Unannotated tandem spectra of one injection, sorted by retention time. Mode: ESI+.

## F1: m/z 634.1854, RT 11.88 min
90.9829: 32
158.9676: 70
226.9528: 39
630.6752: 41
630.9234: 28
631.1772: 46
631.4359: 41
634.1793: 1000

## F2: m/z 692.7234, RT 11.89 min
591.4248: 42
655.9429: 42
678.1984: 78
678.7038: 51
689.0348: 39
689.2143: 192
689.4581: 364
689.7115: 111
689.9663: 71
692.7158: 1000

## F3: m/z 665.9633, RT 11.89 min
226.9565: 422
447.2953: 211
496.3306: 177
583.3952: 147
645.1857: 217
645.4459: 365
645.6857: 478
663.4348: 563
664.4320: 540
665.9565: 1000

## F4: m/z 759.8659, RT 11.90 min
86.1010: 26
118.0896: 26
132.1068: 73
157.1080: 19
186.1274: 19
226.9559: 32
380.2470: 23
409.2692: 25
438.2868: 24
467.8116: 23
621.4247: 25
679.4542: 23
725.4917: 39
725.7236: 19
737.5134: 23
740.1785: 204
740.4356: 20
740.5094: 284
740.8456: 146
741.1761: 74
741.5202: 38
759.8573: 1000

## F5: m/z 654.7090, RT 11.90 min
166.0948: 585
216.9284: 625
226.9539: 803
525.3495: 1000
621.4109: 592
634.4241: 526
634.6747: 572
652.4228: 533

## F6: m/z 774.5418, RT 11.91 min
99.0875: 6
424.2720: 11
438.2910: 6
453.3006: 8
467.3143: 8
482.8135: 5
496.3338: 5
496.8337: 5
511.3432: 9
518.3464: 5
535.3508: 6
540.3596: 5
569.3864: 6
725.4997: 50
725.8364: 60
726.1663: 39
726.5080: 19
726.8385: 9
767.5193: 7
773.0159: 6
774.5345: 1000

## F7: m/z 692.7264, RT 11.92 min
226.9554: 21
417.2648: 18
664.4401: 21
678.2126: 28
678.9588: 22
689.2187: 68
689.4611: 47
689.7170: 53
690.2156: 19
692.7183: 1000

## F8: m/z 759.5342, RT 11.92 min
117.0937: 25
118.0889: 31
132.1041: 19
175.1407: 25
186.1262: 17
216.9266: 20
380.2467: 19
409.2633: 22
467.3146: 29
489.3212: 18
496.3376: 19
563.3838: 18
714.7334: 24
715.2323: 18
725.4958: 28
740.1796: 128
740.5087: 128
740.8434: 50
741.1932: 23
741.5152: 22
755.8440: 35
759.5239: 1000

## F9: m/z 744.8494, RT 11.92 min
725.4998: 929
725.8361: 1000
726.1695: 580
726.5040: 296
726.8384: 95
740.8503: 52
741.1763: 267
741.5145: 162
741.8485: 42
744.8477: 392

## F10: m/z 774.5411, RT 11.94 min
389.2460: 6
395.2524: 6
409.7707: 5
424.2723: 9
438.2924: 9
467.3078: 6
467.8058: 6
482.3183: 10
511.3378: 9
525.3568: 8
540.3606: 6
540.8608: 5
569.3719: 6
598.3921: 6
725.4982: 36
725.8327: 44
726.1700: 39
726.5073: 16
726.8271: 6
773.0222: 7
774.5337: 1000

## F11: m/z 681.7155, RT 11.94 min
226.9513: 29
417.2642: 33
628.4133: 31
666.9476: 36
667.1922: 80
667.4573: 50
667.9578: 29
677.9515: 45
678.2108: 164
678.4564: 245
678.7119: 107
678.9561: 61
679.4614: 67
681.7107: 1000

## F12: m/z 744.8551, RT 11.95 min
725.5006: 887
725.7352: 57
725.8350: 1000
725.9896: 31
726.1705: 583
726.5053: 325
726.8362: 101
740.8506: 37
741.1766: 148
741.5136: 92
741.8429: 60
744.8476: 702

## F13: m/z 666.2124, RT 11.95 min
90.9799: 96
158.9693: 87
226.9568: 204
351.2291: 95
447.2994: 79
467.3098: 88
612.4209: 65
645.4320: 83
645.6915: 93
645.9367: 120
662.7891: 78
663.4274: 220
664.4350: 151
666.2078: 1000

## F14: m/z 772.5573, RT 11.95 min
175.1337: 116
226.9548: 130
402.2642: 98
409.2687: 98
419.2672: 125
424.2766: 114
438.2923: 170
447.2948: 166
453.7996: 144
467.3134: 197
467.8061: 101
482.3159: 149
496.3247: 102
511.3370: 162
511.8374: 172
540.3618: 100
569.3820: 133
725.4989: 678
725.8329: 1000
726.1711: 769
726.5026: 384
726.8289: 170

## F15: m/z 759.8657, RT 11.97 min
132.1086: 12
226.9545: 9
380.2456: 8
402.2610: 11
409.2762: 10
431.2859: 10
438.2950: 11
447.2924: 8
467.3083: 10
489.3269: 8
491.3233: 7
496.3321: 9
525.3585: 7
554.3745: 8
621.4238: 7
679.4589: 7
680.4645: 8
714.7345: 9
740.1824: 17
740.5095: 33
740.8408: 10
759.8588: 1000

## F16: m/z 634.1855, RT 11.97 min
158.9649: 14
176.0690: 14
226.9531: 14
439.2761: 11
630.6794: 11
632.4196: 10
634.1795: 1000

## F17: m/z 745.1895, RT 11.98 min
438.2896: 15
525.3552: 20
703.7195: 15
725.5011: 417
725.7437: 19
725.8348: 487
725.9875: 19
726.1688: 281
726.5038: 138
726.8414: 65
741.5109: 20
745.1829: 1000

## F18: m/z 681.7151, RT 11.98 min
216.9256: 14
437.2870: 17
468.3028: 15
533.3518: 13
644.9349: 15
645.1829: 15
645.4396: 16
667.1984: 20
677.6336: 16
678.2111: 53
678.4030: 14
678.4571: 85
678.7114: 56
678.9540: 21
679.2078: 16
679.4647: 36
681.7097: 1000

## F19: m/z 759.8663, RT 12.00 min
373.2419: 7
402.2615: 8
409.2689: 6
431.2783: 9
433.2746: 6
438.2934: 7
438.8023: 6
460.3001: 9
467.3158: 9
467.8160: 9
489.3326: 6
518.3510: 6
549.3614: 6
583.3920: 6
679.4530: 8
714.7309: 7
737.5036: 9
738.5178: 6
740.0071: 6
740.1857: 6
740.5051: 8
759.8588: 1000

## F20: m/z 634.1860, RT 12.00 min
158.9673: 16
163.0033: 10
226.9537: 21
380.7549: 9
447.2853: 9
460.3044: 9
525.3558: 10
554.3754: 9
609.3851: 10
632.4374: 12
632.4975: 9
634.1790: 1000

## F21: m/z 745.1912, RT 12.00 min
117.0949: 12
380.2574: 11
380.7528: 9
409.7736: 10
438.2913: 16
447.2966: 13
467.3134: 12
496.3260: 9
496.8344: 11
505.3337: 10
525.3531: 11
554.3773: 11
563.3718: 9
679.4629: 11
725.4998: 183
725.8359: 201
726.1682: 128
726.5031: 47
726.8460: 18
727.1676: 9
737.4976: 11
745.1827: 1000

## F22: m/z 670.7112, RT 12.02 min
170.0331: 22
226.9580: 21
453.8013: 16
468.2961: 18
475.3079: 20
655.9460: 45
656.2009: 32
656.4391: 31
667.2032: 134
667.4480: 124
667.7031: 126
667.7830: 25
667.9529: 67
668.1284: 19
668.4598: 37
668.7927: 16
670.7022: 1000

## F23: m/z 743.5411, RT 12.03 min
351.2297: 81
380.2494: 100
409.2726: 124
438.2933: 131
438.7962: 103
467.3109: 146
525.3551: 129
679.4668: 99
725.4982: 783
725.8365: 629
726.1682: 242
726.5114: 127
737.4986: 81
739.9960: 291
740.1702: 290
740.2469: 455
740.5093: 1000
740.7470: 195
740.8433: 342
741.0034: 106
741.1794: 196
741.5174: 177

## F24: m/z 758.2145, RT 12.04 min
117.0941: 505
186.1277: 538
373.2443: 589
409.2718: 720
431.2863: 567
438.2917: 766
447.2950: 883
460.3076: 723
467.3143: 739
489.3275: 893
518.3503: 534
525.3510: 599
547.3713: 554
583.9012: 538
612.4252: 511
679.4576: 531
723.4893: 498
737.5042: 632
740.2435: 1000
740.4963: 524
755.1784: 622
755.5271: 782

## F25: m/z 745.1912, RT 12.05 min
380.2473: 12
389.2546: 8
409.2684: 9
438.2919: 17
438.7908: 9
447.2958: 10
467.3133: 13
496.3322: 11
496.8411: 7
505.3350: 8
525.3524: 7
554.3738: 6
583.3985: 7
612.4183: 6
679.4628: 8
725.5028: 58
725.7429: 7
725.8373: 49
726.1704: 39
726.5037: 17
737.5018: 10
745.1837: 1000

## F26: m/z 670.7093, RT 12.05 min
90.9830: 12
170.0344: 13
226.9581: 21
243.9443: 13
381.2434: 13
388.2471: 16
453.2989: 11
511.3310: 15
562.3740: 13
649.1329: 10
655.9475: 36
656.1938: 25
656.4479: 25
656.6971: 13
667.1537: 17
667.1984: 66
667.4491: 63
667.6957: 41
667.7928: 19
667.9502: 28
668.4509: 15
670.7039: 1000

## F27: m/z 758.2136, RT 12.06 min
99.0844: 466
157.1279: 422
226.9545: 629
380.2467: 484
389.2503: 497
431.2832: 663
431.7895: 484
438.2916: 671
447.2963: 749
460.3051: 1000
460.8061: 433
489.3271: 881
489.8257: 547
496.3300: 707
525.3538: 526
665.4476: 510
679.4640: 567
737.5019: 542
739.9967: 567
740.2485: 891
740.5055: 728
755.5153: 510

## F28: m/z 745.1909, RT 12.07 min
175.1373: 7
380.2489: 8
389.2523: 10
409.2719: 12
438.2899: 12
438.7929: 6
447.2935: 12
467.3075: 11
467.8167: 6
496.3339: 16
496.8330: 6
505.3364: 9
525.3527: 10
554.3727: 6
554.8761: 8
679.4633: 8
725.4990: 20
725.8371: 27
726.1730: 16
726.5006: 8
737.5039: 8
745.1838: 1000

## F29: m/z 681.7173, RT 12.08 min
226.9519: 10
319.1718: 7
395.2542: 7
424.2697: 9
446.7929: 6
447.2767: 7
453.2937: 7
490.3154: 7
534.3436: 7
548.3673: 8
569.3743: 6
613.4020: 8
627.9230: 9
666.9262: 9
670.6887: 7
671.4628: 7
672.4410: 7
678.2115: 13
678.4627: 19
679.4583: 27
679.9726: 6
681.7111: 1000

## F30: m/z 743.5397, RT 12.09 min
409.2708: 194
438.2898: 220
447.2942: 169
467.3090: 230
496.3374: 187
505.3357: 161
525.3527: 154
554.3744: 200
621.4221: 180
679.4581: 169
725.5023: 403
725.8343: 284
726.1729: 216
737.5015: 201
739.9966: 360
740.1721: 290
740.2488: 1000
740.5009: 912
740.7507: 405
740.8435: 231
741.0009: 289
741.1802: 190

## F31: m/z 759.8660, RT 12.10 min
402.2627: 7
409.2684: 8
431.2809: 6
438.2942: 6
460.2995: 6
467.3106: 9
489.3293: 6
496.3301: 6
518.3441: 7
737.5019: 7
740.0004: 7
740.2488: 10
740.4952: 11
744.8454: 11
745.1785: 12
745.5157: 6
759.8585: 1000

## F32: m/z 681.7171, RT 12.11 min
216.9238: 10
226.9557: 10
417.2681: 8
453.2959: 7
467.8202: 9
489.3192: 7
504.3253: 9
512.3313: 7
526.3440: 9
541.3464: 7
548.3528: 10
556.3559: 8
612.9130: 7
659.4449: 7
670.4636: 7
670.7002: 8
671.1220: 8
678.2083: 14
678.4459: 11
679.0539: 9
679.4587: 24
681.7083: 1000

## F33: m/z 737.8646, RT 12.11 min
117.0942: 372
157.1100: 236
175.1360: 239
313.2014: 262
351.2254: 347
380.2492: 606
389.2547: 359
409.2696: 696
409.7681: 286
438.2917: 1000
438.7931: 436
447.2923: 498
467.3105: 990
467.8151: 520
496.3332: 813
496.8329: 481
505.3341: 331
525.3540: 794
525.8536: 303
554.3762: 445
583.3953: 288
692.7128: 243

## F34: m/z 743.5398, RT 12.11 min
117.0958: 173
380.2491: 194
389.2560: 145
409.2695: 174
438.2892: 333
467.3104: 335
496.3310: 221
496.8325: 198
525.3544: 206
554.3738: 155
563.3782: 147
621.4171: 169
679.4600: 176
725.4959: 231
725.8372: 236
737.5046: 227
739.9990: 483
740.2429: 847
740.4971: 1000
740.7485: 483
740.8433: 200
740.9968: 283

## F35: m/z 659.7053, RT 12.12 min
117.0968: 15
158.9664: 30
216.9233: 46
226.9531: 45
381.2387: 20
505.3381: 17
526.3454: 19
562.8784: 15
583.3959: 14
623.1720: 20
644.9386: 24
645.1866: 49
645.4401: 48
655.9390: 31
656.1859: 98
656.4463: 104
656.6921: 86
656.9606: 25
657.1996: 17
657.4396: 17
659.6971: 1000

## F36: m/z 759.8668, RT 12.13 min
402.2603: 6
431.2820: 7
438.2899: 10
460.3028: 7
467.3116: 10
489.3244: 7
525.3488: 7
679.4621: 6
737.5050: 6
739.9945: 6
740.2469: 11
740.5011: 10
740.7485: 5
744.8426: 14
745.1812: 14
745.5196: 7
745.8495: 6
759.8574: 1000

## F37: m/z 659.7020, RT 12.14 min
158.9688: 30
216.9274: 26
226.9576: 27
409.2758: 13
439.2737: 12
475.3127: 12
562.3659: 11
591.3945: 10
612.4301: 11
644.9418: 23
645.1928: 27
645.4216: 18
645.6794: 14
656.1941: 74
656.3957: 13
656.4437: 71
656.7060: 22
656.9434: 23
657.4359: 11
658.1237: 12
659.6958: 1000

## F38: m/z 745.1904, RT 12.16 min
380.2493: 7
409.2695: 9
438.2921: 11
438.7943: 5
447.2954: 5
467.3139: 10
496.3345: 10
496.8341: 6
525.3545: 9
554.3738: 6
621.4211: 6
679.4635: 5
725.5011: 5
725.8362: 6
729.4890: 5
737.5054: 8
745.1829: 1000

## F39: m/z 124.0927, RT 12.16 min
67.0489: 53
77.0445: 55
79.0591: 181
83.0663: 303
84.0504: 42
84.0679: 47
95.0569: 45
105.0484: 92
106.0689: 174
107.0761: 136
108.0814: 56
120.0856: 93
121.0925: 250
122.1000: 620
124.0919: 1000

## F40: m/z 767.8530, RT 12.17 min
226.9554: 42
744.8496: 844
745.1833: 1000
745.5179: 640
745.8530: 342
746.1859: 135
746.5220: 42

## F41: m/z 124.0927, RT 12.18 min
62.9331: 26
77.0435: 53
79.0608: 69
83.0652: 262
84.0668: 29
92.0553: 26
94.0700: 25
105.0480: 55
106.0698: 127
107.0751: 141
108.0723: 31
120.0840: 86
121.0929: 149
122.1007: 523
124.0913: 1000

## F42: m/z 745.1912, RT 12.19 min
409.2708: 5
438.2916: 8
467.3120: 8
496.3345: 5
525.3568: 6
725.4977: 7
725.8368: 6
728.9880: 6
729.2370: 8
729.4934: 7
737.5065: 6
745.1827: 1000

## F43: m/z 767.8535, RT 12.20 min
226.9561: 144
362.9285: 35
744.8475: 931
745.1834: 1000
745.5169: 663
745.8516: 366
746.1849: 153
746.5215: 54

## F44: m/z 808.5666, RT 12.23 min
117.0962: 19
158.9637: 12
186.1290: 12
226.9532: 55
409.2630: 12
431.2878: 14
467.3118: 16
475.3116: 12
504.3246: 20
505.3313: 12
533.3493: 14
563.3766: 15
621.4174: 11
679.4636: 12
744.8452: 15
745.5094: 14
759.5256: 41
759.8571: 51
760.1877: 39
760.5223: 28
795.5334: 14
808.5559: 1000

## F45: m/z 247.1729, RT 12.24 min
83.0645: 46
107.0654: 81
124.0912: 1000
148.0912: 275
149.0899: 48
165.1185: 161
189.1171: 49

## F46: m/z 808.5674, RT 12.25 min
87.0496: 44
157.1275: 21
380.2440: 30
388.2515: 28
409.2608: 31
419.2679: 28
446.2827: 22
467.3153: 21
475.8177: 25
487.3278: 26
496.3358: 38
504.3307: 28
518.8488: 24
533.3557: 23
540.3510: 26
554.3803: 24
620.4253: 22
679.4592: 24
695.4464: 25
737.5076: 35
759.8282: 22
808.5584: 1000

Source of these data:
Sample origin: Mus musculus
Mass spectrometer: impact
Method: LC-MS C18 positive ESI, maXis Impact
Health: Chagas disease (infected)
Time: day 90 post-infection
Infection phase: post
Extract: 50% methanol
Treatment: Trypanosoma cruzi infection (CL+Luc)
Latitude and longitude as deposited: 32.84 N, 117.26 W
Material: feces
MassIVE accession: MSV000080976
